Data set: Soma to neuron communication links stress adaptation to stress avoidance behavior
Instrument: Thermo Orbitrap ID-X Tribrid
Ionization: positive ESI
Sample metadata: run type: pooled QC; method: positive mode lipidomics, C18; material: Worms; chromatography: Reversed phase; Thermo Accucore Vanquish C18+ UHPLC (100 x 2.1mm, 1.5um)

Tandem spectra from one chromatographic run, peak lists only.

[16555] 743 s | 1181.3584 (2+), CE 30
**tall** 794.5679	795.5656	611.5032	735.4887	736.4943
**medium** 612.5061	796.5800	589.5214	590.5234	1665.3383

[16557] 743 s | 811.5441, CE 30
**tall** 184.0731
**medium** 185.0764
**short** 86.0964	162.9555	125.0002

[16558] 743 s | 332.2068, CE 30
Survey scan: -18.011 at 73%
**tall** 55.7490	105.5826	91.0306	270.0435	53.5164

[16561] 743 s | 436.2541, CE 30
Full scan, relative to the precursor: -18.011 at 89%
**tall** 60.0635	55.0728	99.2148	125.5058	174.9747	162.7793	59.5082	75.1731

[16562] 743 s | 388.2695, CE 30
**tall** 88.1122	292.3185	85.9760	242.1923	347.1923

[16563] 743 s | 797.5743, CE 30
**tall** 184.0731
**short** 146.9815	86.0963	628.5413	797.5660	185.0773	614.5129	738.5103

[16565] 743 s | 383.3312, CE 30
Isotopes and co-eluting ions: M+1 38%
**tall** 383.3307
**medium** 283.9484	130.8396	176.9101	283.0988	126.0501	335.6969

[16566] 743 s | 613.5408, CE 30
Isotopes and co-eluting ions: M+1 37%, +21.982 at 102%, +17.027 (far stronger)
**tall** 97.1009	532.7535	84.0018	71.0153

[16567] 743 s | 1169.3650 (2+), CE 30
**tall** 184.0730
**medium** 794.5637	795.5674	773.5884	185.0761	504.3423	736.4930	612.5076	505.3550	796.5692

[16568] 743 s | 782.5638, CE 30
**tall** 184.0735
**medium** 146.9820	611.5022	599.5043	504.3481	589.5262	91.9163	114.0262	668.1892
**short** 206.1434

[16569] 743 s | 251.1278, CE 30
**tall** 232.9541	141.0240	78.9895	73.9083	119.8992	222.0161	141.8475	240.8665	60.9341	185.2139

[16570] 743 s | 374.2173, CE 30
**tall** 305.6379	100.4874	54.2017	189.5085	87.2648	56.9394	142.7600	345.1194

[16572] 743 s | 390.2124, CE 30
**tall** 149.0232
**medium** 71.0858	381.8012	321.9503

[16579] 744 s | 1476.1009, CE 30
**tall** 184.0732
**medium** 772.5878
**short** 185.0763	1321.8981	1317.5194

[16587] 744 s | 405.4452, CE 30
**tall** 97.1012	111.1165	69.0698	57.0697	127.0532	222.7963	101.0826	83.0854	321.2105
**medium** 284.1249

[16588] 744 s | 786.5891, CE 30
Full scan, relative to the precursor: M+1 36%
**tall** 184.0733
**medium** 185.0766
**short** 186.0778	86.0967	537.3229	220.8807

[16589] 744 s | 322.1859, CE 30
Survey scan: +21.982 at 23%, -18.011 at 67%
**tall** 63.9249	226.1462	120.0049	70.0079	98.9103

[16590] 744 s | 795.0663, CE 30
**tall** 146.9817	611.5008
**medium** 735.4927	589.5191	612.5040	86.0963	736.4964	590.5226
**short** 467.2530	95.0852

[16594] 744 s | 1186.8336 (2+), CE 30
**tall** 504.3450	184.0726	490.3310	1186.8403
**medium** 589.5196	505.3471	560.2610	892.5775	829.5041	202.3971

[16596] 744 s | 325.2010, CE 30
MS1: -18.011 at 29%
**tall** 123.0805	66.9625	234.1167	230.2522

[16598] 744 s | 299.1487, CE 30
**tall** 162.6333	133.4614	261.0399	73.3393	226.5353

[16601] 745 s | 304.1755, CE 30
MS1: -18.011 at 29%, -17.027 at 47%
**tall** 122.7473	66.7757	121.4868	274.0031	224.1239

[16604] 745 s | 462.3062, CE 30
**tall** 156.5327	82.6761	67.0354	69.0355

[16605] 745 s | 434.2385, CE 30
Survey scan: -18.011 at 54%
**tall** 88.1124	63.2519	179.3601	113.0591	50.7730	108.3092	126.2580

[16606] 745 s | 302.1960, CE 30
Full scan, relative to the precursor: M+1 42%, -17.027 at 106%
**tall** 164.0374	64.6309	72.5599	72.5670

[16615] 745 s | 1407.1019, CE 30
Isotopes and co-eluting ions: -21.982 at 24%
**tall** 794.5691	611.4987	184.0737	146.9817	735.5006	1341.0787	242.0278	589.5215	256.2962	340.7767

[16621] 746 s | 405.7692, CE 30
**tall** 97.1010	83.0855	111.1166	69.0701
**medium** 50.0658	270.0880

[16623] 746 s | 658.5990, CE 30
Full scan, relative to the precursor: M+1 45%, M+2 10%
**tall** 105.0339	97.4081	124.6143	133.0860	183.7465

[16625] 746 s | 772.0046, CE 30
**tall** 184.0734

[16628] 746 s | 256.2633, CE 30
**tall** 256.2625
**medium** 58.5179	75.6967

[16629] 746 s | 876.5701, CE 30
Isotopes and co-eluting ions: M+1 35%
**tall** 794.5703	146.9823	735.4961	611.5020	589.5226
**medium** 184.0742	489.3018	272.0691

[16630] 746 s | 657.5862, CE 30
**tall** 337.2728	338.2770	201.1633
**medium** 313.9609	502.4188

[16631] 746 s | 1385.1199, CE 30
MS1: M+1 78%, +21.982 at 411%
**tall** 858.6174	348.9715	289.2877	515.0234

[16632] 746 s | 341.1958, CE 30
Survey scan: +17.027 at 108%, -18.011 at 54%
**tall** 51.0164	51.2405	322.3754	52.4486	56.1278	60.2041	92.5711

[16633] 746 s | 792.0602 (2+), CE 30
**tall** 651.5350	504.3420
**medium** 367.3207	490.3278	810.5393	507.5332	306.6519	302.1439	353.2965

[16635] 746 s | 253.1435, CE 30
**tall** 235.1683	137.4112	73.6876	166.6423	69.2493

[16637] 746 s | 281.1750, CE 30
**tall** 70.3338	145.1879	71.6257

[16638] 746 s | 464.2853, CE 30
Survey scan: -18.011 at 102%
**tall** 69.0695	122.9407	334.7748

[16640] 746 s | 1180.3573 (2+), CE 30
**tall** 794.5661	611.5023	735.4896	795.5619
**medium** 736.5004	589.5168	612.5093	722.9413
**short** 1079.7393	221.9240

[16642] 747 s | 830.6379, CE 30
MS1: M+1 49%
**tall** 184.0733
**short** 772.5842

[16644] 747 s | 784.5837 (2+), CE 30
**tall** 184.0731
**short** 784.5845

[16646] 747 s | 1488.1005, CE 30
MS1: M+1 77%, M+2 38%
**tall** 184.0731
**medium** 772.5880
**short** 976.4056	171.6709

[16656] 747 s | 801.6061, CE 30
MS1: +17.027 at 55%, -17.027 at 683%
**tall** 184.0731
**medium** 185.0769	186.0786	504.3440	86.0962
**short** 146.9476

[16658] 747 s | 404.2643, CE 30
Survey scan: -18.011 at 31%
**tall** 88.1115	59.3601	220.5623	394.7383	102.7388	59.1118	80.4885	60.5699	93.3531	77.3811

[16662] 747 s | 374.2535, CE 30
**tall** 88.1117	290.3347	78.9931	256.1341	282.0887	326.1159

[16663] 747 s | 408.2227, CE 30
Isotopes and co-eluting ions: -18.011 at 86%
**tall** 50.4141	237.1479	101.3188	74.3240	65.3213

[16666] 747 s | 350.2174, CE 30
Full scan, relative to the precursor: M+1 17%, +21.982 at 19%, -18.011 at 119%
**tall** 120.0481	112.8048	191.5961	52.8499	94.0413	271.3585	91.7329

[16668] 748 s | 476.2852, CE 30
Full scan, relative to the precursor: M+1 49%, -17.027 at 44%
**tall** 102.1273	221.2070	144.3650	99.0436	55.7576

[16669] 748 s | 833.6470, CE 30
**tall** 184.0732
**medium** 650.5193	146.9821	185.0770	186.0789	154.0173
**short** 136.8235

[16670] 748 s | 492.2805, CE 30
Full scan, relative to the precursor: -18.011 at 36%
**tall** 130.0292	103.7802	53.1674	78.6308	57.2435	72.3774	445.7515	88.1125	54.5921

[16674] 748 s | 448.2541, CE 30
**tall** 88.1118	325.2709	184.0155	67.0559

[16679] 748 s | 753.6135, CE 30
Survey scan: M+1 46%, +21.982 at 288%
**tall** 184.0731
**medium** 613.5186	327.2890
**short** 95.0852	81.0696	86.0962	353.3049	119.0852	93.0697

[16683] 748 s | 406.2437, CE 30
**tall** 321.2101	53.9259	261.0731	97.0649	82.1040

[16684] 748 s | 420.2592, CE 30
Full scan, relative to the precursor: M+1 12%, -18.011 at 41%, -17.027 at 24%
**tall** 53.0672	64.1355	165.4415	74.4256	403.8179	75.6263

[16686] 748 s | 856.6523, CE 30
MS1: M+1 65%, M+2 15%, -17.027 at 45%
**tall** 184.0732
**short** 576.2908	119.0870	115.3134

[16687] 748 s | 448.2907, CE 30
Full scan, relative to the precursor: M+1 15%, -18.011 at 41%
**tall** 88.1117	249.2927	56.0205	127.8899	182.8945	245.1150

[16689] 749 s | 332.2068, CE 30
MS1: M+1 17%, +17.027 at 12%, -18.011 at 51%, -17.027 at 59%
**tall** 132.4680	104.9444	79.6776	131.9966	211.0840	54.5243	97.4157	62.3427	104.7223

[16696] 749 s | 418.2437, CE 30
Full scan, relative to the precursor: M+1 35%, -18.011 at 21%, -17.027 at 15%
**tall** 59.4018	52.0291	70.5185	75.7187

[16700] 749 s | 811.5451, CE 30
**tall** 184.0732
**medium** 185.0766
**short** 86.0962	124.9996

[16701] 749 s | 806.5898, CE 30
**tall** 184.0732
**medium** 146.9818	623.5012
**short** 86.0965	747.4963	494.3065	578.8746
